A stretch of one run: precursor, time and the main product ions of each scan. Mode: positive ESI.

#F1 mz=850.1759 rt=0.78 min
mz 229.1545 intens 100, mz 231.1704 intens 25, mz 622.0320 intens 23, mz 230.1570 intens 15, mz 185.1660 intens 3

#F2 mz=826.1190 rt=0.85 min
mz 622.0281 intens 100, mz 188.0699 intens 30, mz 623.0317 intens 14, mz 205.0966 intens 8, mz 189.0745 intens 4

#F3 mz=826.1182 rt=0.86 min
mz 622.0283 intens 100, mz 188.0703 intens 32, mz 623.0313 intens 13, mz 205.0965 intens 8, mz 189.0736 intens 4

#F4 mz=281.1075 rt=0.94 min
mz 136.0615 intens 100, mz 120.0799 intens 48, mz 162.0385 intens 42, mz 137.0636 intens 18, mz 103.0552 intens 13, mz 137.0450 intens 10, mz 163.0458 intens 9, mz 119.0364 intens 8, mz 148.0769 intens 8, mz 119.0871 intens 7, mz 157.0608 intens 7, mz 121.0881 intens 6, mz 107.0477 intens 6, mz 265.1201 intens 6, mz 150.1302 intens 5, mz 186.0752 intens 5, mz 130.0621 intens 5, mz 166.0866 intens 5, mz 123.0920 intens 5, mz 135.0971 intens 5, mz 216.0299 intens 4, mz 279.0969 intens 4, mz 172.0777 intens 4, mz 206.9273 intens 4, mz 162.0912 intens 4, mz 136.1178 intens 4, mz 167.0293 intens 4, mz 218.0889 intens 4, mz 94.0395 intens 4, mz 198.0887 intens 4, mz 84.0410 intens 4, mz 128.0682 intens 4, mz 229.1752 intens 4, mz 192.0187 intens 4, mz 213.0811 intens 4, mz 146.0626 intens 3

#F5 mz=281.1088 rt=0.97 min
mz 120.0800 intens 100, mz 136.0605 intens 98, mz 162.0406 intens 42, mz 163.0398 intens 11, mz 103.0512 intens 11, mz 131.0487 intens 9, mz 107.0476 intens 8, mz 112.0878 intens 8, mz 219.0496 intens 7, mz 121.0848 intens 7, mz 123.0422 intens 7, mz 93.0661 intens 7, mz 188.1044 intens 6, mz 247.9689 intens 6, mz 107.0847 intens 6, mz 146.0980 intens 5, mz 133.0288 intens 5, mz 178.0397 intens 5, mz 132.0853 intens 5, mz 145.1132 intens 5, mz 222.1019 intens 5, mz 97.0775 intens 5, mz 139.0477 intens 5, mz 133.0844 intens 5, mz 167.0517 intens 5, mz 176.1087 intens 5, mz 137.0486 intens 5, mz 176.0715 intens 5, mz 268.0930 intens 5, mz 174.0914 intens 5, mz 255.1479 intens 5, mz 195.1070 intens 4

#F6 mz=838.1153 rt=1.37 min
mz 622.0293 intens 100, mz 217.0983 intens 18, mz 144.0805 intens 14, mz 623.0295 intens 12, mz 218.0991 intens 3

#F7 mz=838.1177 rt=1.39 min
mz 622.0291 intens 100, mz 217.0961 intens 20, mz 144.0804 intens 15, mz 623.0312 intens 14, mz 218.0995 intens 4

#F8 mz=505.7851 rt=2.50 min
mz 155.0803 intens 100, mz 129.1028 intens 59, mz 258.1446 intens 56, mz 427.7421 intens 55, mz 283.1399 intens 55, mz 127.0868 intens 48, mz 280.1649 intens 44, mz 169.0964 intens 40, mz 295.1386 intens 34, mz 254.1513 intens 28, mz 428.2481 intens 26, mz 388.2514 intens 26, mz 212.1057 intens 26, mz 426.2347 intens 24, mz 257.1609 intens 23, mz 275.1758 intens 23, mz 153.1017 intens 23, mz 167.0807 intens 22, mz 340.1647 intens 21, mz 157.0985 intens 20, mz 281.1291 intens 18, mz 226.1183 intens 18, mz 141.0984 intens 17, mz 136.0710 intens 17, mz 201.1226 intens 16, mz 240.1389 intens 16, mz 130.0806 intens 16, mz 282.1255 intens 16, mz 456.7532 intens 16, mz 237.0836 intens 16, mz 195.0803 intens 16, mz 456.2557 intens 15, mz 224.1068 intens 14, mz 252.1694 intens 14, mz 147.1190 intens 13, mz 255.1507 intens 12

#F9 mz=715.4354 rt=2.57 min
mz 715.4355 intens 100, mz 385.2064 intens 55, mz 314.1697 intens 35, mz 185.1272 intens 24, mz 342.1633 intens 13, mz 157.1331 intens 13, mz 129.0992 intens 11, mz 218.1491 intens 11, mz 402.2656 intens 10, mz 332.2401 intens 10, mz 453.2664 intens 8, mz 342.1366 intens 8, mz 541.3331 intens 7, mz 531.3211 intens 7, mz 470.2957 intens 6, mz 346.1561 intens 6, mz 201.0924 intens 6, mz 256.1696 intens 6, mz 456.2495 intens 6, mz 387.2009 intens 5, mz 331.2245 intens 5, mz 498.2709 intens 5, mz 276.1393 intens 5, mz 341.2551 intens 5, mz 687.3260 intens 5, mz 260.0611 intens 4, mz 481.9905 intens 4, mz 691.9605 intens 4, mz 570.3344 intens 4, mz 186.0777 intens 4, mz 274.1285 intens 4, mz 272.1581 intens 4, mz 130.0512 intens 4, mz 312.0745 intens 4, mz 319.0182 intens 4, mz 622.0358 intens 4

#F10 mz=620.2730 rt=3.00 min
mz 540.0060 intens 100, mz 477.9890 intens 40, mz 558.0154 intens 31, mz 475.9940 intens 26, mz 393.9700 intens 23, mz 455.9848 intens 22, mz 413.9775 intens 18, mz 351.9610 intens 12, mz 415.9722 intens 11, mz 541.0091 intens 11, mz 331.9550 intens 10, mz 457.9834 intens 8, mz 289.9425 intens 7, mz 290.9268 intens 5, mz 353.9576 intens 5, mz 187.1076 intens 5, mz 287.9478 intens 4, mz 478.9856 intens 4, mz 352.9460 intens 4, mz 373.9643 intens 4, mz 269.9364 intens 4, mz 221.1273 intens 4, mz 125.9919 intens 4, mz 248.9780 intens 4, mz 391.9715 intens 4, mz 329.9581 intens 4, mz 395.9667 intens 3, mz 411.9803 intens 3, mz 274.9300 intens 3, mz 292.9249 intens 3, mz 311.9456 intens 3

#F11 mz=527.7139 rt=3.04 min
mz 213.1251 intens 100, mz 129.1001 intens 31, mz 116.0665 intens 28, mz 136.0728 intens 25, mz 214.1233 intens 22, mz 110.0725 intens 18, mz 183.1452 intens 16, mz 184.1146 intens 16, mz 223.0212 intens 16, mz 186.0899 intens 15, mz 182.1295 intens 14, mz 316.1306 intens 14, mz 326.1639 intens 14, mz 217.0737 intens 14, mz 229.1539 intens 13, mz 141.0598 intens 13, mz 170.0594 intens 13, mz 159.0898 intens 13, mz 147.1146 intens 13, mz 120.0807 intens 12, mz 213.0894 intens 12, mz 155.0860 intens 12, mz 285.1158 intens 12, mz 185.1627 intens 12, mz 284.1591 intens 12, mz 299.0948 intens 12, mz 216.1024 intens 11, mz 136.0359 intens 11, mz 296.1933 intens 11, mz 228.1266 intens 11, mz 210.1197 intens 11, mz 233.1004 intens 10, mz 230.0780 intens 10, mz 329.1434 intens 10, mz 243.1288 intens 9, mz 244.1743 intens 9

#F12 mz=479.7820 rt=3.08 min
mz 185.1643 intens 100, mz 229.1180 intens 74, mz 300.1558 intens 62, mz 187.0709 intens 49, mz 228.1322 intens 47, mz 447.2543 intens 41, mz 159.0754 intens 36, mz 86.0964 intens 35, mz 157.1329 intens 32, mz 202.0809 intens 32, mz 333.2161 intens 32, mz 283.1419 intens 31, mz 147.1133 intens 29, mz 159.1080 intens 27, mz 414.1993 intens 25, mz 184.0723 intens 23, mz 213.1593 intens 21, mz 183.1121 intens 20, mz 297.1525 intens 19, mz 130.0855 intens 19, mz 201.1263 intens 18, mz 157.0589 intens 17, mz 368.1937 intens 16, mz 185.1268 intens 15, mz 448.2563 intens 15, mz 129.1006 intens 14, mz 301.1597 intens 14, mz 246.1829 intens 14, mz 468.2509 intens 13, mz 386.2099 intens 12, mz 430.2304 intens 12, mz 367.1942 intens 12, mz 174.0865 intens 11, mz 272.1625 intens 11, mz 327.1669 intens 11, mz 238.1188 intens 11

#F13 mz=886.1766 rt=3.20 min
mz 265.1558 intens 100, mz 120.0812 intens 69, mz 622.0320 intens 49, mz 266.1561 intens 25, mz 219.1503 intens 14, mz 623.0289 intens 11, mz 121.0828 intens 6, mz 287.1414 intens 5, mz 267.1591 intens 4, mz 517.6599 intens 3, mz 214.1071 intens 3, mz 249.1085 intens 3, mz 163.0661 intens 3, mz 663.2018 intens 3, mz 784.3754 intens 3, mz 233.1435 intens 3, mz 563.1362 intens 3, mz 790.0311 intens 3

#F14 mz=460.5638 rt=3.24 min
mz 136.0758 intens 100, mz 120.0806 intens 68, mz 110.0719 intens 34, mz 233.1635 intens 27, mz 147.1122 intens 25, mz 119.0489 intens 23, mz 130.0864 intens 23, mz 294.1811 intens 20, mz 159.0918 intens 19, mz 233.1291 intens 17, mz 217.1319 intens 16, mz 137.0773 intens 16, mz 212.0976 intens 16, mz 147.0450 intens 15, mz 155.0796 intens 13, mz 129.1001 intens 13, mz 155.1164 intens 13, mz 221.0918 intens 12, mz 223.1559 intens 12, mz 391.2322 intens 12, mz 278.1540 intens 10, mz 185.1644 intens 10, mz 156.0728 intens 9, mz 247.1374 intens 9, mz 214.0965 intens 9, mz 215.1409 intens 9, mz 184.0732 intens 9, mz 200.1377 intens 8, mz 218.1496 intens 8, mz 280.1690 intens 8, mz 295.1694 intens 8, mz 166.0654 intens 8, mz 398.1836 intens 8, mz 243.0871 intens 8, mz 224.0939 intens 7, mz 116.0714 intens 7

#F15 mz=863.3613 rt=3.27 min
mz 274.1183 intens 100, mz 359.1339 intens 90, mz 302.1122 intens 62, mz 242.0751 intens 47, mz 136.0750 intens 33, mz 712.8152 intens 29, mz 420.2231 intens 28, mz 817.3788 intens 28, mz 234.1449 intens 28, mz 863.3637 intens 25, mz 130.0665 intens 25, mz 193.0979 intens 22, mz 284.1027 intens 19, mz 548.2807 intens 18, mz 143.0452 intens 18, mz 360.1362 intens 17, mz 275.1215 intens 17, mz 187.0845 intens 15, mz 818.3849 intens 15, mz 854.8452 intens 14, mz 159.0921 intens 14, mz 303.1160 intens 13, mz 854.3489 intens 13, mz 855.3402 intens 13, mz 760.3657 intens 12, mz 185.0558 intens 12, mz 132.0814 intens 12, mz 341.1436 intens 11, mz 579.2227 intens 11, mz 713.3126 intens 11, mz 230.0822 intens 11, mz 522.1931 intens 11, mz 256.1046 intens 10, mz 494.2152 intens 9, mz 532.2637 intens 9, mz 270.1118 intens 8

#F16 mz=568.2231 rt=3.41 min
mz 197.1174 intens 100, mz 198.1214 intens 18, mz 196.1111 intens 12

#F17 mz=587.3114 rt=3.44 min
mz 197.1172 intens 100, mz 183.1497 intens 51, mz 481.2542 intens 33, mz 136.0756 intens 32, mz 326.1702 intens 30, mz 585.3578 intens 28, mz 260.1987 intens 27, mz 215.1411 intens 22, mz 198.1210 intens 21, mz 204.1379 intens 21, mz 211.1465 intens 20, mz 243.1333 intens 18, mz 249.1602 intens 17, mz 375.2274 intens 16, mz 181.0962 intens 15, mz 237.1184 intens 14, mz 296.1627 intens 14, mz 296.1254 intens 14, mz 282.1837 intens 13, mz 129.1006 intens 13, mz 436.2219 intens 13, mz 340.1946 intens 13, mz 201.1249 intens 12, mz 283.1829 intens 12, mz 413.1930 intens 12, mz 147.1122 intens 11, mz 350.1368 intens 11, mz 226.1208 intens 10, mz 183.1059 intens 10, mz 277.1553 intens 10, mz 548.2734 intens 10, mz 351.6639 intens 9, mz 481.7497 intens 9, mz 310.2108 intens 9, mz 327.1716 intens 9, mz 172.0714 intens 9

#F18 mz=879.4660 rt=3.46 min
mz 740.8903 intens 100, mz 741.3903 intens 74, mz 183.1486 intens 60, mz 249.1576 intens 41, mz 879.4625 intens 39, mz 585.3544 intens 31, mz 211.1450 intens 31, mz 260.1970 intens 30, mz 282.1809 intens 30, mz 277.1544 intens 27, mz 741.8927 intens 27, mz 136.0761 intens 22, mz 375.2192 intens 22, mz 672.3807 intens 18, mz 374.2071 intens 17, mz 326.1719 intens 16, mz 732.3817 intens 15, mz 586.3658 intens 14, mz 396.2236 intens 13, mz 147.1114 intens 13, mz 184.1536 intens 13, mz 250.1616 intens 10, mz 742.4056 intens 9, mz 129.1011 intens 9, mz 558.3247 intens 9, mz 130.0859 intens 9, mz 732.8899 intens 8, mz 822.4229 intens 7, mz 376.2255 intens 7, mz 413.2000 intens 7, mz 871.4492 intens 7, mz 278.1583 intens 6, mz 615.2409 intens 6, mz 870.9341 intens 6, mz 397.2287 intens 5, mz 698.3610 intens 5

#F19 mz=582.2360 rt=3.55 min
mz 211.1331 intens 100, mz 197.1178 intens 20, mz 212.1361 intens 15, mz 210.1271 intens 14

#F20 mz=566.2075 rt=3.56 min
mz 197.1180 intens 100, mz 196.1112 intens 12, mz 198.1210 intens 11

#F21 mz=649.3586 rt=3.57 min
mz 197.1272 intens 100, mz 169.1330 intens 99, mz 143.1161 intens 54, mz 357.2505 intens 43, mz 141.1010 intens 28, mz 169.0966 intens 26, mz 171.1107 intens 25, mz 643.8766 intens 25, mz 310.2126 intens 24, mz 494.9569 intens 23, mz 187.0689 intens 22, mz 183.1512 intens 20, mz 258.1089 intens 20, mz 215.1381 intens 19, mz 493.2767 intens 19, mz 213.1231 intens 18, mz 268.1730 intens 17, mz 316.1145 intens 16, mz 201.1218 intens 16, mz 175.0725 intens 16, mz 147.1126 intens 16, mz 243.1406 intens 16, mz 228.1012 intens 15, mz 159.0889 intens 15, mz 543.2026 intens 15, mz 129.1051 intens 14, mz 240.1695 intens 13, mz 130.0853 intens 13, mz 370.2075 intens 13, mz 563.8166 intens 13, mz 371.2353 intens 12, mz 202.0883 intens 12, mz 466.2458 intens 12, mz 582.3620 intens 12, mz 612.3453 intens 12, mz 227.0652 intens 12

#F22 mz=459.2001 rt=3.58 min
mz 166.0858 intens 100, mz 274.0927 intens 38, mz 167.0889 intens 20, mz 183.1019 intens 9, mz 275.0959 intens 9, mz 199.1809 intens 7, mz 168.1016 intens 7, mz 399.1888 intens 7, mz 213.1583 intens 6, mz 265.1292 intens 5, mz 181.0989 intens 5, mz 198.1208 intens 5, mz 187.1519 intens 5, mz 184.0994 intens 4, mz 314.1784 intens 4, mz 158.0966 intens 4, mz 186.1081 intens 4, mz 176.0797 intens 4, mz 106.0616 intens 4, mz 244.1461 intens 4, mz 334.1137 intens 4, mz 227.1764 intens 4, mz 284.1429 intens 4, mz 120.0814 intens 3, mz 258.1342 intens 3, mz 274.1537 intens 3, mz 377.1618 intens 3, mz 218.1499 intens 3, mz 363.2050 intens 3, mz 107.0515 intens 3, mz 195.1591 intens 3, mz 213.0980 intens 3, mz 159.0897 intens 3, mz 110.0736 intens 3, mz 204.1369 intens 3, mz 194.0833 intens 3

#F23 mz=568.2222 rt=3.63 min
mz 197.1182 intens 100, mz 198.1223 intens 16, mz 196.1124 intens 11

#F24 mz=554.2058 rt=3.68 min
mz 183.1015 intens 100, mz 184.1054 intens 20, mz 182.0970 intens 11, mz 410.2298 intens 4, mz 159.0863 intens 3

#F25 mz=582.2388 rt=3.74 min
mz 211.1335 intens 100, mz 212.1368 intens 17, mz 210.1270 intens 11

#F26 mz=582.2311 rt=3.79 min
mz 211.1312 intens 100, mz 212.1346 intens 21, mz 210.1257 intens 17, mz 159.0925 intens 5, mz 197.1206 intens 5, mz 136.0724 intens 4, mz 227.1014 intens 4

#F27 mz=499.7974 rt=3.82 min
mz 187.1086 intens 100, mz 244.1659 intens 80, mz 215.1050 intens 33, mz 202.0816 intens 30, mz 147.1164 intens 25, mz 428.2557 intens 24, mz 287.1715 intens 22, mz 120.0819 intens 20, mz 86.0942 intens 18, mz 130.0851 intens 18, mz 315.1680 intens 18, mz 159.0901 intens 17, mz 169.0959 intens 16, mz 127.0877 intens 16, mz 142.0869 intens 15, mz 357.2381 intens 14, mz 386.2722 intens 14, mz 175.1163 intens 14, mz 110.0702 intens 14, mz 226.1580 intens 13, mz 185.0983 intens 13, mz 199.1796 intens 13, mz 124.0753 intens 12, mz 203.1106 intens 12, mz 357.2131 intens 12, mz 144.0826 intens 12, mz 188.1025 intens 12, mz 116.0703 intens 12, mz 197.1167 intens 11, mz 234.1251 intens 11, mz 252.1395 intens 11, mz 412.2106 intens 11, mz 222.1281 intens 11, mz 229.1170 intens 11, mz 347.0944 intens 11, mz 201.1232 intens 10

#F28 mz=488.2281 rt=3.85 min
mz 183.1020 intens 100, mz 184.1055 intens 12, mz 182.0956 intens 11

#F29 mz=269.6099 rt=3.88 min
mz 183.1006 intens 100, mz 184.1121 intens 44, mz 199.0722 intens 43, mz 182.0938 intens 18, mz 167.0776 intens 14, mz 166.0760 intens 12, mz 200.0767 intens 9, mz 185.1125 intens 9, mz 198.0650 intens 8, mz 128.0698 intens 8, mz 159.0682 intens 6, mz 112.0772 intens 6, mz 140.0625 intens 6, mz 195.1047 intens 6, mz 184.8633 intens 6, mz 199.1369 intens 6, mz 153.1229 intens 5, mz 188.0758 intens 5, mz 246.1283 intens 5, mz 211.9662 intens 5, mz 225.1044 intens 5, mz 251.1696 intens 5, mz 123.1189 intens 5, mz 167.1256 intens 5, mz 122.0617 intens 5, mz 243.0942 intens 5, mz 171.1110 intens 5, mz 129.1016 intens 5, mz 239.1142 intens 5, mz 166.9473 intens 5, mz 180.0675 intens 5, mz 232.0203 intens 5, mz 168.0596 intens 5, mz 170.0830 intens 5, mz 189.1296 intens 4

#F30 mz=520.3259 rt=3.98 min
mz 114.0547 intens 100, mz 520.3292 intens 37, mz 474.3202 intens 24, mz 197.1186 intens 9, mz 115.0579 intens 7, mz 475.3267 intens 7, mz 110.0711 intens 5, mz 120.0785 intens 5, mz 159.0906 intens 4, mz 227.1710 intens 4, mz 456.3164 intens 4, mz 198.1192 intens 3, mz 438.2993 intens 3, mz 517.3644 intens 3, mz 180.0975 intens 3

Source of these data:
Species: Mus musculus
Acquired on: impact
Study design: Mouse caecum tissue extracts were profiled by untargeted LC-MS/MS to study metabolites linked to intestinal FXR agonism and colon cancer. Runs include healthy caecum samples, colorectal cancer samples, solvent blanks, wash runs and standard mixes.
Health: healthy
Method: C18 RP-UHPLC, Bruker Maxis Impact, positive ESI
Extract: methanol-water (1:1)
Material: caecum tissue
Dataset: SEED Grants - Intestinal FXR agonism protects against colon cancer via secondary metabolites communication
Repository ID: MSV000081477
